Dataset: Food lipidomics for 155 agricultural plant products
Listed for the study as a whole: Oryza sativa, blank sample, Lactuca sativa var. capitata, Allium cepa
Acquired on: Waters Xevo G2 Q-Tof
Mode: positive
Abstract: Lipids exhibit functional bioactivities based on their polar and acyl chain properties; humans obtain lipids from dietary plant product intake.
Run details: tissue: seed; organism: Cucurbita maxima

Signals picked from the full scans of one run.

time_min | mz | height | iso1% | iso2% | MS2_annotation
3.86 | 576.5018 | 1.7e4 | - | - |
3.86 | 742.5371 | 8.9e3 | 42 | - |
3.86 | 527.3857 | 4.5e3 | - | - |
3.89 | 714.5491 | 8.7e4 | - | - |
3.89 | 730.5376 | 7.6e4 | 46 | 12 | PC 32:2, C40H76NO8P [M+H]+
3.89 | 652.5488 | 2.0e4 | - | - |
3.89 | 878.5728 | 1.3e4 | - | - |
3.89 | 768.5552 | 1.1e4 | - | - |
3.92 | 427.3764 | 3.8e4 | 26 | - |
3.92 | 738.5083 | 6.0e3 | - | - |
3.92 | 664.4312 | 3.7e3 | - | - |
3.95 | 764.5418 | 3.2e4 | - | - | PG 34:2, C40H75O10P [M+NH4]+
3.95 | 688.4895 | 1.4e4 | 47 | - |
3.95 | 447.3462 | 9.3e3 | 9 | - |
3.99 | 414.3477 | 4.6e4 | - | - |
3.99 | 413.3402 | 1.5e4 | - | - |
3.99 | 866.5711 | 6.2e3 | - | - |
3.99 | 591.4946 | 3.9e3 | - | - |
3.99 | 668.5487 | 3.7e3 | 53 | - |
4.01 | 756.5525 | 1.3e5 | 47 | 14 | PC 34:3, C42H78NO8P [M+H]+
4.01 | 698.5571 | 8.7e3 | - | - |
4.06 | 782.5673 | 1.9e6 | 47 | 13 |
4.06 | 744.5532 | 2.0e4 | 43 | 9 | C41H78NO8P [M+H]+
4.06 | 804.5517 | 1.4e4 | 44 | - |
4.06 | 840.6193 | 9.2e3 | - | - |
4.06 | 782.3314 | 2.7e3 | - | - |
4.09 | 650.5339 | 3.0e4 | 42 | - |
4.09 | 714.5055 | 1.5e4 | - | - |
4.09 | 578.5133 | 1.4e4 | - | - |
4.09 | 783.4390 | 4.3e3 | - | - |
4.13 | 740.5207 | 2.7e5 | 49 | 13 | PE 36:4, C41H74NO8P [M+H]+
4.13 | 732.5516 | 5.6e4 | 49 | 12 |
4.13 | 770.5676 | 1.9e4 | 48 | - |
4.13 | 704.5204 | 1.8e4 | - | - |
4.13 | 702.5055 | 6.0e3 | - | - |
4.13 | 654.5641 | 2.8e3 | - | - |
4.16 | 880.5884 | 8.1e4 | 53 | - | PI 36:2, C45H83O13P [M+NH4]+
4.16 | 664.4347 | 4.2e4 | - | - |
4.16 | 863.5620 | 2.4e4 | - | - | C45H83O13P [M+H]+
4.16 | 897.5179 | 3.1e3 | - | - |
4.19 | 409.3835 | 5.6e3 | - | - |
4.22 | 758.5673 | 3.2e6 | 47 | 12 | PC 34:2, C42H80NO8P [M+H]+
4.22 | 554.5127 | 3.5e4 | 38 | - |
4.22 | 816.6212 | 9.8e3 | - | - |
4.22 | 759.4309 | 6.1e3 | - | - |
4.22 | 758.3578 | 4.3e3 | - | - |
4.25 | 780.5487 | 1.1e4 | 52 | - |
4.25 | 759.3715 | 3.2e3 | - | - |
4.25 | 796.5218 | 3.0e3 | - | - |
4.28 | 626.5335 | 2.0e4 | 39 | - |
4.32 | 784.5814 | 1.4e6 | 47 | 13 |
4.32 | 716.5194 | 6.4e5 | 44 | 12 | PE 34:2, C39H74NO8P [M+H]+
4.32 | 443.4087 | 1.6e4 | 26 | - |
4.32 | 746.5654 | 8.6e3 | 51 | - |
4.32 | 806.5550 | 4.5e3 | - | - |
4.35 | 796.5881 | 3.4e4 | 55 | - |
4.35 | 652.5487 | 2.2e4 | 39 | - |
4.35 | 883.5336 | 4.3e3 | - | - |
4.35 | 738.5021 | 2.8e3 | - | - |
4.38 | 556.5278 | 5.0e4 | - | - |
4.38 | 881.5189 | 6.9e3 | 57 | - |
4.38 | 568.5299 | 5.8e3 | - | - |
4.42 | 742.5349 | 6.1e4 | 44 | 12 | PE 36:3, C41H76NO8P [M+H]+
4.42 | 772.5825 | 4.7e4 | 56 | 18 | C43H83NO8P+
4.42 | 734.5648 | 2.9e3 | - | - |
4.45 | 536.5005 | 3.0e4 | - | - |
4.45 | 798.5994 | 5.7e3 | 61 | - |
4.45 | 595.5580 | 3.9e3 | - | - |
4.49 | 604.4346 | 9.9e3 | - | - |
4.49 | 819.6347 | 4.7e3 | - | - |
4.51 | 760.5817 | 9.8e5 | 46 | 13 | PC 34:1, C42H82NO8P [M+H]+
4.51 | 430.3777 | 7.1e3 | 32 | - |
4.51 | 730.5432 | 3.9e3 | - | - |
4.51 | 761.4819 | 3.0e3 | - | - |
4.53 | 474.4496 | 1.5e4 | - | - |
4.53 | 457.4228 | 1.1e4 | - | - |
4.59 | 718.5366 | 2.9e4 | 47 | 8 | PE 34:1, C39H76NO8P [M+H]+
4.61 | 606.5063 | 2.1e4 | 36 | 6 | C37H68NO5+
4.61 | 824.5606 | 3.0e3 | 43 | - |
4.64 | 786.5977 | 5.8e5 | 49 | 15 | C44H85NO8P+
4.66 | 808.5801 | 1.1e4 | 49 | 13 |
4.66 | 582.5434 | 5.1e3 | 48 | - |
4.66 | 844.6521 | 5.1e3 | - | - |
4.70 | 632.5233 | 6.8e4 | 43 | 11 | DG 36:5, C39H66O5 [M+NH4]+
4.70 | 774.5978 | 1.2e4 | - | - |
4.70 | 654.5659 | 1.1e4 | - | - |
4.70 | 812.6146 | 8.8e3 | - | - |
4.74 | 744.5503 | 2.1e4 | - | - |
4.77 | 582.5081 | 6.5e4 | 42 | - |
4.77 | 594.5079 | 6.8e3 | 37 | - |
4.77 | 540.5357 | 4.1e3 | - | - |
4.80 | 488.4659 | 3.5e4 | 36 | - |
4.80 | 471.4392 | 2.5e4 | 29 | - |
4.80 | 620.5247 | 1.3e4 | - | - |
4.80 | 963.8524 | 9.1e3 | - | - |
4.80 | 588.4681 | 3.9e3 | - | - |
4.84 | 537.5341 | 5.4e4 | 38 | - |
4.87 | 608.5236 | 9.2e4 | 42 | 10 |
4.87 | 883.4616 | 1.4e4 | - | - |
4.87 | 613.4792 | 1.4e4 | 35 | - |
